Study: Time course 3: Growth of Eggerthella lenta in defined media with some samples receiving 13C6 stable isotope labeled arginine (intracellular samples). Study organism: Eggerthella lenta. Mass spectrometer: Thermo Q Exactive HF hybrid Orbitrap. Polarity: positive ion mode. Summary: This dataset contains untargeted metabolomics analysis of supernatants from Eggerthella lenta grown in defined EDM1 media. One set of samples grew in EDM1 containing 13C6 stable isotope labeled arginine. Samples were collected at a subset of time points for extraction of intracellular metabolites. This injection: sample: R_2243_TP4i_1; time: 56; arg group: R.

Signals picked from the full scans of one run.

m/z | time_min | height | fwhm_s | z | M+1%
95.049 | 9.92 | 4.4e5 | 27 | - | -
198.181 | 9.92 | 1.8e5 | 11 | - | -
75.100 | 9.92 | 1.7e5 | 17 | - | -
196.178 | 9.92 | 1.4e5 | 6 | - | -
216.081 | 9.92 | 1.2e5 | 10 | - | -
125.071 | 9.92 | 1.1e5 | 69 | - | -
157.061 | 9.92 | 5.9e4 | 10 | - | -
183.989 | 9.92 | 4.2e4 | 15 | - | -
87.092 | 9.93 | 5.6e5 | 24 | - | -
60.045 | 9.93 | 4.3e5 | 8 | - | -
204.086 | 9.93 | 2.3e5 | 3 | - | -
215.105 | 9.93 | 1.2e5 | 6 | - | -
197.168 | 9.93 | 9.4e4 | 17 | - | -
197.167 | 9.93 | 7.6e4 | 4 | - | -
198.196 | 9.93 | 6.9e4 | 3 | - | -
138.055 | 9.93 | 4.2e4 | 5 | - | -
196.180 | 9.94 | 1.8e5 | 11 | - | -
61.040 | 9.94 | 1.4e5 | 31 | - | -
88.076 | 9.95 | 2.2e5 | 3 | - | -
121.966 | 9.95 | 7.6e4 | 14 | - | -
196.162 | 9.96 | 2.7e5 | 22 | - | -
142.939 | 9.96 | 7.6e4 | 8 | - | -
158.024 | 9.98 | 1.4e5 | 4 | - | -
196.152 | 9.99 | 5.8e4 | 11 | - | -
195.123 | 9.99 | 5.1e4 | 9 | - | -
227.220 | 9.99 | 5.0e4 | 11 | - | -
214.147 | 10.00 | 3.9e5 | 7 | - | -
214.035 | 10.00 | 3.2e5 | 8 | - | -
105.045 | 10.00 | 2.0e5 | 22 | - | -
91.054 | 10.00 | 5.7e4 | 10 | - | -
291.898 | 10.00 | 5.3e4 | 8 | - | -
172.134 | 10.00 | 4.8e4 | 20 | - | -
214.210 | 10.02 | 5.3e4 | 21 | - | -
106.050 | 10.02 | 5.2e4 | 6 | - | -
584.090 | 10.02 | 5.1e4 | 3 | - | -
214.141 | 10.03 | 5.7e4 | 4 | - | -
90.055 | 10.05 | 4.4e5 | 3 | - | -
60.045 | 10.05 | 4.3e5 | 5 | - | -
214.115 | 10.05 | 1.5e5 | 9 | - | -
200.074 | 10.05 | 7.1e4 | 11 | - | -
196.152 | 10.05 | 6.9e4 | 18 | - | -
181.988 | 10.05 | 5.1e4 | 12 | - | -
562.846 | 10.05 | 4.4e4 | 14 | - | -
125.986 | 10.06 | 9.8e4 | 8 | - | -
348.858 | 10.06 | 6.2e4 | 14 | - | -
236.957 | 10.06 | 4.3e4 | 5 | - | -
196.180 | 10.07 | 1.8e5 | 8 | - | -
198.196 | 10.07 | 7.9e4 | 9 | - | -
158.035 | 10.07 | 6.0e4 | 19 | - | -
118.069 | 10.07 | 4.7e4 | 24 | - | -
214.031 | 10.08 | 3.7e5 | 9 | 1 | 13
214.144 | 10.08 | 2.2e5 | 9 | - | -
86.060 | 10.08 | 2.0e5 | 12 | - | -
231.130 | 10.08 | 6.6e4 | 5 | - | -
198.177 | 10.09 | 2.4e5 | 9 | - | -
88.076 | 10.09 | 2.3e5 | 7 | - | -
196.180 | 10.09 | 1.9e5 | 7 | - | -
313.016 | 10.09 | 1.7e5 | 10 | - | -
61.040 | 10.09 | 1.5e5 | 12 | - | -
103.956 | 10.09 | 1.1e5 | 20 | - | -
128.019 | 10.09 | 8.0e4 | 25 | - | -
196.119 | 10.09 | 6.9e4 | 11 | - | -
60.045 | 10.10 | 4.3e5 | 5 | - | -
215.105 | 10.10 | 1.3e5 | 9 | - | -
132.104 | 10.10 | 5.2e4 | 31 | - | -
650.398 | 10.10 | 4.7e4 | 7 | - | -
155.118 | 10.13 | 4.2e4 | 25 | - | -
197.168 | 10.14 | 1.0e5 | 13 | - | -
119.086 | 10.14 | 6.2e4 | 18 | - | -
370.840 | 10.14 | 6.0e4 | 12 | - | -
584.860 | 10.14 | 5.4e4 | 10 | - | -
181.988 | 10.14 | 4.5e4 | 18 | - | -
195.123 | 10.14 | 4.4e4 | 10 | - | -
196.166 | 10.15 | 3.8e5 | 7 | - | -
231.111 | 10.15 | 1.5e5 | 7 | - | -
198.181 | 10.15 | 1.3e5 | 7 | - | -
291.907 | 10.15 | 1.3e5 | 24 | - | -
196.156 | 10.16 | 8.9e4 | 11 | - | -
214.148 | 10.17 | 3.9e5 | 6 | - | -
86.060 | 10.17 | 2.0e5 | 4 | - | -
77.037 | 10.17 | 7.4e4 | 9 | - | -
78.042 | 10.17 | 6.7e4 | 11 | - | -
231.130 | 10.17 | 6.3e4 | 5 | - | -
90.055 | 10.18 | 4.7e5 | 11 | - | -
140.962 | 10.18 | 8.8e4 | 27 | - | -
159.027 | 10.18 | 5.3e4 | 3 | - | -
70.065 | 10.19 | 2.5e5 | 11 | - | -
198.177 | 10.19 | 2.3e5 | 3 | - | -
214.129 | 10.19 | 6.6e4 | 7 | - | -
214.054 | 10.19 | 6.3e4 | 8 | - | -
236.957 | 10.19 | 4.9e4 | 9 | - | -
61.040 | 10.20 | 1.6e5 | 3 | - | -
214.034 | 10.21 | 3.5e5 | 8 | - | -
60.045 | 10.23 | 4.1e5 | 7 | 1 | 5
215.077 | 10.23 | 5.6e4 | 16 | - | -
214.139 | 10.23 | 5.0e4 | 11 | - | -
200.074 | 10.24 | 6.0e4 | 18 | - | -
313.889 | 10.24 | 5.2e4 | 22 | - | -
159.027 | 10.24 | 5.2e4 | 6 | - | -
214.031 | 10.25 | 3.7e5 | 7 | - | -
